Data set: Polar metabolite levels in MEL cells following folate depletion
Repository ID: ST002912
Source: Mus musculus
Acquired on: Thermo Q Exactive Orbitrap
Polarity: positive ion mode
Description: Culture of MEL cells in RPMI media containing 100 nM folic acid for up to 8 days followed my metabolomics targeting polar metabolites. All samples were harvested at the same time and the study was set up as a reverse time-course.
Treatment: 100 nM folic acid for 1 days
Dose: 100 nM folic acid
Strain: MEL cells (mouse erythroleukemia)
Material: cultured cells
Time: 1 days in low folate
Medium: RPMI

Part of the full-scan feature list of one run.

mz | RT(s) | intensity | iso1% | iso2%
176.875 | 1196 | 4.5e7 | 1 | 22
314.787 | 1196 | 4.0e6 | 2 | 36
232.841 | 1196 | 3.9e6 | 1 | 30
276.831 | 1196 | 3.5e6 | 2 | 31
376.787 | 1196 | 2.3e6 | 4 | 38
476.744 | 1196 | 1.1e6 | - | -
414.743 | 1196 | 1.0e6 | 4 | 40
96.928 | 1197 | 1.6e6 | - | -
338.831 | 1197 | 1.3e6 | - | -
138.919 | 1197 | 8.9e5 | - | -
370.753 | 1197 | 7.9e5 | - | -
146.165 | 1224 | 3.7e6 | - | -
74.096 | 1224 | 3.1e6 | - | -
74.096 | 1237 | 2.7e6 | - | -
74.096 | 1248 | 2.7e6 | - | -
